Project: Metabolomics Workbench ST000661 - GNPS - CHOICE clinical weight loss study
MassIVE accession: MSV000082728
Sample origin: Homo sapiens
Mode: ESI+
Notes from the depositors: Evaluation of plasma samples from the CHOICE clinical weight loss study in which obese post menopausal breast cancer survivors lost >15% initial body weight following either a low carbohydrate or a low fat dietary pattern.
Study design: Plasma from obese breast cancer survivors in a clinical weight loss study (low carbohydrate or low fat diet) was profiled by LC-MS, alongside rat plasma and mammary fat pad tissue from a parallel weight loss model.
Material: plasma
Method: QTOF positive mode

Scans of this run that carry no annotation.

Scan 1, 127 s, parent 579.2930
#1 59.0619/4%
#2 59.0670/7%
#3 59.0787/3%
#4 195.0334/11%
#5 217.0124/4%
#6 385.2209/39%
#7 519.2331/20%
#8 535.1744/10%
#9 579.2961/100%

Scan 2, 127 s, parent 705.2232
#1 217.0171/45%
#2 455.1343/19%
#3 511.1954/74%
#4 705.2251/100%

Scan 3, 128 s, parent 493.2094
#1 215.1431/6%
#2 223.0515/11%
#3 271.2053/8%
#4 279.1140/8%
#5 321.0292/20%
#6 335.1757/16%
#7 377.0914/42%
#8 433.1532/100%

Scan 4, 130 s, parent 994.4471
#1 377.0896/16%
#2 433.1517/36%
#3 489.2156/100%
#4 506.2407/31%
#5 865.2937/10%
#6 921.3658/7%
#7 977.4179/5%
#8 994.4498/38%

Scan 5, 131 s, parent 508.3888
#1 104.1079/31%
#2 125.0004/5%
#3 147.0187/4%
#4 184.0740/21%
#5 322.0328/11%
#6 323.0374/13%
#7 377.0923/12%
#8 378.0960/34%
#9 379.0953/57%
#10 434.1519/4%
#11 435.1604/32%
#12 490.2198/6%
#13 490.2533/4%
#14 491.2234/100%

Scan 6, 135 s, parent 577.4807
#1 121.1005/3%
#2 139.1122/3%
#3 185.1160/4%
#4 263.2346/3%
#5 279.2349/2%
#6 305.2453/2%
#7 375.3610/4%
#8 377.2095/2%
#9 391.3548/6%
#10 428.7571/17%
#11 435.3416/4%
#12 457.1633/2%
#13 476.3106/2%
#14 517.3118/2%
#15 523.4444/2%
#16 536.2468/2%
#17 536.3718/3%
#18 541.4610/5%
#19 556.8765/2%
#20 559.3763/2%
#21 559.4701/29%
#22 577.4795/100%

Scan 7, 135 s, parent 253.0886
#1 59.0639/48%
#2 88.9377/4%
#3 114.9520/4%
#4 116.9682/88%
#5 134.9787/7%
#6 195.0359/100%
#7 253.0897/11%

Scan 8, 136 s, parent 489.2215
#1 146.8755/9%
#2 148.8900/8%
#3 232.9829/39%
#4 294.9942/16%
#5 321.0290/4%
#6 454.9116/3%
#7 489.2209/100%

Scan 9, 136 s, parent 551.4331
#1 184.0757/3%
#2 295.1931/100%
#3 295.2189/21%
#4 439.1393/7%
#5 449.0174/4%
#6 473.2544/4%
#7 491.1326/4%
#8 491.2283/28%
#9 515.4267/5%
#10 515.4523/10%
#11 551.4309/60%

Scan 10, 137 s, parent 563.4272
#1 59.0642/2%
#2 195.0373/1%
#3 283.1898/5%
#4 306.0067/3%
#5 339.2512/14%
#6 435.1654/1%
#7 481.3890/2%
#8 503.3006/1%
#9 504.2520/3%
#10 522.2496/1%
#11 545.4014/5%
#12 545.4176/4%
#13 561.6529/2%
#14 563.4267/100%

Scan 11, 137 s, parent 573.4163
#1 116.9693/3%
#2 195.0335/7%
#3 453.1898/34%
#4 471.1972/7%
#5 513.1874/2%
#6 513.2209/2%
#7 513.3268/14%
#8 573.4146/100%

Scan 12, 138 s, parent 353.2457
#1 84.0839/10%
#2 146.8780/35%
#3 148.8911/35%
#4 232.9836/97%
#5 250.9966/8%
#6 252.1052/4%
#7 293.0044/100%
#8 293.0307/13%
#9 295.1931/59%
#10 353.2464/44%

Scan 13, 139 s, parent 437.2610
#1 59.0657/17%
#2 295.1940/100%
#3 313.2078/6%
#4 336.2119/9%
#5 377.1989/52%
#6 377.2184/31%
#7 395.2083/10%
#8 437.2651/44%

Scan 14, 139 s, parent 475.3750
#1 295.1941/100%
#2 313.2015/5%
#3 313.2165/5%
#4 355.2183/55%
#5 415.2414/16%
#6 439.3563/7%
#7 457.1785/3%
#8 457.3301/4%

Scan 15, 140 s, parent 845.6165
#1 104.1047/6%
#2 184.0711/6%
#3 184.0818/3%
#4 488.2789/6%
#5 588.1996/8%
#6 589.1873/8%
#7 650.4279/20%
#8 651.4370/77%
#9 784.4142/2%
#10 785.3094/5%
#11 785.3747/8%
#12 785.4103/34%
#13 845.6246/100%

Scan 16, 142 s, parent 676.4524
#1 184.0728/27%
#2 185.0795/1%
#3 557.1669/1%
#4 616.1735/16%
#5 676.4501/100%

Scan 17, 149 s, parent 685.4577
#1 403.2185/4%
#2 491.3655/7%
#3 625.4478/100%
#4 685.4568/60%

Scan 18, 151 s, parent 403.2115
#1 319.1958/3%
#2 321.2113/100%
#3 339.2224/12%
#4 362.2368/4%
#5 403.2115/36%

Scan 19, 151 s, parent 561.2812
#1 59.0645/15%
#2 195.0337/8%
#3 501.2459/4%
#4 520.2442/7%
#5 520.2708/7%
#6 559.5256/2%
#7 561.2813/100%

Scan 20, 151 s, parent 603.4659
#1 219.1752/27%
#2 321.2099/100%
#3 339.2212/11%
#4 603.4653/60%

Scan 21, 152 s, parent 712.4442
#1 429.0081/1%
#2 430.0138/1%
#3 518.3389/1%
#4 518.3935/3%
#5 529.3868/27%
#6 653.3782/28%
#7 653.4199/2%
#8 712.4481/100%

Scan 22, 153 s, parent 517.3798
#1 195.0366/5%
#2 237.1467/20%
#3 239.1645/1%
#4 303.2282/6%
#5 457.1212/2%
#6 457.1603/5%
#7 517.3827/100%

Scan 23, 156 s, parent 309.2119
#1 85.0506/5%
#2 116.9657/3%
#3 125.0277/5%
#4 149.0203/3%
#5 181.1095/8%
#6 249.1354/2%
#7 309.2097/100%

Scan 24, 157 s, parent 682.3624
#1 393.0878/1%
#2 525.1766/3%
#3 581.2402/13%
#4 637.3008/24%
#5 659.2912/1%
#6 680.1915/1%
#7 682.3616/100%

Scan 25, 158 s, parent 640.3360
#1 338.0284/4%
#2 339.0288/5%
#3 394.0840/3%
#4 395.0900/6%
#5 396.0941/4%
#6 471.1228/6%
#7 526.1816/6%
#8 527.1860/12%
#9 528.1909/16%
#10 583.2507/30%
#11 584.2527/100%

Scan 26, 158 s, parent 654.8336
#1 337.0242/5%
#2 393.0854/4%
#3 525.1785/13%
#4 581.2416/49%
#5 582.2444/7%
#6 637.3049/100%
#7 638.3085/23%

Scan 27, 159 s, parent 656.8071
#1 337.0242/3%
#2 393.0858/3%
#3 525.1857/6%
#4 526.1811/4%
#5 527.1845/10%
#6 581.2421/36%
#7 582.2457/7%
#8 583.2468/34%
#9 637.3049/60%
#10 638.3073/4%
#11 639.3093/100%
#12 640.3155/3%
#13 654.3267/8%
#14 656.8124/10%

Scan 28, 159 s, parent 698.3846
#1 525.1765/3%
#2 526.1841/6%
#3 581.2406/9%
#4 582.2451/30%
#5 637.3055/11%
#6 638.3087/100%
#7 698.3759/3%

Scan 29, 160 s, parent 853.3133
#1 217.0173/30%
#2 659.2842/65%
#3 793.2630/2%
#4 853.3112/100%

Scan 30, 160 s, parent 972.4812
#1 581.2416/13%
#2 637.3054/100%
#3 654.3304/28%
#4 972.4798/24%

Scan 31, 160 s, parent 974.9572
#1 525.1799/4%
#2 581.2391/18%
#3 637.3034/100%
#4 638.2994/3%
#5 640.3110/3%
#6 654.3331/13%
#7 659.2835/72%
#8 966.4337/5%
#9 974.9559/65%

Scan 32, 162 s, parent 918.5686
#1 282.2785/3%
#2 525.1783/4%
#3 581.2413/27%
#4 637.3040/100%
#5 918.5759/71%

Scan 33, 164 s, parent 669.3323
#1 181.0284/2%
#2 217.0125/1%
#3 227.0482/1%
#4 283.1126/1%
#5 283.1471/1%
#6 313.1223/3%
#7 369.1814/11%
#8 393.1034/1%
#9 441.9914/1%
#10 525.1883/2%
#11 557.1985/3%
#12 557.2191/2%
#13 581.2366/3%
#14 581.2560/1%
#15 613.2671/20%
#16 618.0083/4%
#17 625.2264/1%
#18 636.0180/2%
#19 637.3065/4%
#20 667.2096/2%
#21 669.3309/100%

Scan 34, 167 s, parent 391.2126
#1 116.9688/72%
#2 117.9721/12%
#3 134.9771/4%
#4 149.0243/10%
#5 195.0351/100%
#6 196.0391/62%
#7 197.0409/69%
#8 214.9573/4%
#9 251.0493/7%
#10 309.2072/49%
#11 327.2168/4%
#12 373.0591/46%
#13 391.2106/30%

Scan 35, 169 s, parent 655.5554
#1 59.0645/4%
#2 219.1740/4%
#3 526.1785/7%
#4 581.2252/9%
#5 582.2435/35%
#6 582.2793/3%
#7 638.3085/100%
#8 655.5504/16%

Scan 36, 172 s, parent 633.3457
#1 59.0640/7%
#2 195.0358/4%
#3 299.1408/6%
#4 573.1650/6%
#5 633.3408/100%

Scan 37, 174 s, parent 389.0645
#1 116.9682/37%
#2 134.9790/5%
#3 195.0361/100%
#4 371.0544/20%
#5 389.0650/8%

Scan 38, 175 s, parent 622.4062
#1 184.0742/34%
#2 562.3644/9%
#3 622.4023/100%

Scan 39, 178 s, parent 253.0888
#1 59.0638/48%
#2 88.9401/3%
#3 116.9687/62%
#4 134.9770/4%
#5 195.0351/100%
#6 253.0892/10%

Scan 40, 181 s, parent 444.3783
#1 59.0637/36%
#2 59.0765/17%
#3 59.0889/3%
#4 384.2397/25%
#5 408.4228/35%
#6 444.3765/100%

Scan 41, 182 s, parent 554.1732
#1 73.0520/7%
#2 207.0348/27%
#3 209.0178/5%
#4 223.0636/37%
#5 266.9958/14%
#6 281.0515/25%
#7 299.0617/12%
#8 355.0738/70%
#9 355.0980/5%
#10 371.1016/100%
#11 445.1172/14%
#12 537.1553/33%

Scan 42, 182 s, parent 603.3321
#1 59.0624/4%
#2 221.1803/2%
#3 229.0009/4%
#4 435.1667/15%
#5 545.2872/24%
#6 603.3287/100%

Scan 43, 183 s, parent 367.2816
#1 127.0864/21%
#2 195.0343/26%
#3 309.0489/100%

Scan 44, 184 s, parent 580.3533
#1 116.9654/15%
#2 195.0340/100%
#3 195.0532/17%
#4 424.3438/4%
#5 580.3589/30%

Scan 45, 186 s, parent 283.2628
#1 95.0870/6%
#2 96.9502/23%
#3 114.9633/100%
#4 121.1046/23%
#5 123.1224/7%
#6 125.0954/4%
#7 135.1184/7%
#8 171.0224/17%
#9 177.1645/4%
#10 191.1758/9%
#11 227.0861/19%
#12 283.2663/54%

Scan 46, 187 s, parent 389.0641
#1 116.9683/26%
#2 134.9782/3%
#3 195.0356/100%
#4 371.0550/36%
#5 389.0627/12%

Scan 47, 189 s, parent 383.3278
#1 309.2068/17%
#2 309.2276/3%
#3 323.2256/100%
#4 324.2294/7%
#5 327.2222/3%
#6 341.2382/8%
#7 383.3309/71%

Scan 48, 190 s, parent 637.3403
#1 232.9814/26%
#2 293.0043/5%
#3 325.0294/11%
#4 337.0218/4%
#5 353.1961/5%
#6 441.9879/7%
#7 442.9925/11%
#8 503.2372/53%
#9 517.2551/19%
#10 525.1774/10%
#11 577.2723/100%
#12 581.2402/31%
#13 581.2806/8%
#14 619.0170/16%

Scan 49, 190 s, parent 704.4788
#1 124.9993/1%
#2 184.0735/23%
#3 510.3564/1%
#4 514.2996/2%
#5 630.4284/2%
#6 663.4406/2%
#7 686.4415/6%
#8 686.4652/1%
#9 704.4800/100%

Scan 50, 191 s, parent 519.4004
#1 116.9675/25%
#2 148.8916/4%
#3 195.0355/94%
#4 195.0532/16%
#5 232.9849/7%
#6 235.0773/85%
#7 239.1597/10%
#8 417.1592/3%
#9 461.2910/42%
#10 461.3154/6%
#11 502.3884/13%
#12 519.3948/100%

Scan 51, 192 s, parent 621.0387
#1 146.8769/3%
#2 203.1316/9%
#3 219.1754/31%
#4 232.9831/8%
#5 324.8954/3%
#6 324.9082/19%
#7 366.9453/7%
#8 427.0105/87%
#9 445.0145/18%
#10 560.9747/3%
#11 603.0300/50%
#12 621.0380/100%

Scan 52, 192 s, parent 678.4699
#1 184.0739/28%
#2 219.1878/2%
#3 309.2112/16%
#4 323.2281/6%
#5 327.2220/5%
#6 460.1634/4%
#7 460.1765/2%
#8 577.2311/2%
#9 618.1444/1%
#10 618.1760/1%
#11 678.4666/100%

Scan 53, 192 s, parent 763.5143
#1 309.2095/22%
#2 327.2222/1%
#3 365.2348/1%
#4 383.2474/13%
#5 401.2580/10%
#6 419.2227/8%
#7 437.2345/1%
#8 475.2886/3%
#9 580.4042/2%
#10 635.4872/16%
#11 653.5013/25%
#12 690.4685/1%
#13 727.5380/30%
#14 763.5135/100%

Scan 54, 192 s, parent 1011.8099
#1 309.2102/6%
#2 635.4922/3%
#3 653.4993/3%
#4 667.5161/95%
#5 727.5358/14%
#6 1011.8063/100%

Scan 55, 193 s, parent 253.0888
#1 59.0643/44%
#2 114.9536/3%
#3 116.9686/80%
#4 134.9782/6%
#5 195.0360/100%
#6 253.0896/10%

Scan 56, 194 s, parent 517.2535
#1 146.8738/3%
#2 148.8872/14%
#3 232.9811/59%
#4 233.0023/2%
#5 250.9949/9%
#6 251.0113/4%
#7 323.2217/6%
#8 415.1609/3%
#9 517.2509/100%

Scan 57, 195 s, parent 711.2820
#1 232.9841/7%
#2 324.9052/12%
#3 366.9528/4%
#4 427.0121/100%
#5 445.0216/11%
#6 445.0432/3%
#7 711.2817/68%

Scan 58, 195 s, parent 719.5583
#1 184.0746/3%
#2 195.0422/1%
#3 238.9965/2%
#4 393.2673/1%
#5 525.3804/2%
#6 599.2377/2%
#7 659.3591/1%
#8 719.5622/100%

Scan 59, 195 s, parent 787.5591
#1 184.0719/7%
#2 309.2091/19%
#3 327.2176/5%
#4 365.2397/4%
#5 383.2461/7%
#6 401.2708/17%
#7 443.2692/100%
#8 503.1906/23%
#9 593.3881/10%
#10 593.4694/5%
#11 705.4470/31%
#12 727.4568/5%
#13 727.5309/53%

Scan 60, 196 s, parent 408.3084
#1 81.0200/20%
#2 94.0266/11%
#3 122.0620/3%
#4 136.0737/10%
#5 150.0891/7%
#6 164.1052/12%
#7 178.1212/8%
#8 192.1351/9%
#9 206.1507/16%
#10 220.1736/5%
#11 221.1746/96%
#12 222.1812/6%
#13 236.1590/6%
#14 250.1767/100%
#15 266.1737/52%
#16 307.2481/28%
#17 334.3149/6%
#18 362.3018/24%
#19 362.3223/4%
#20 362.3434/3%
#21 385.3381/4%
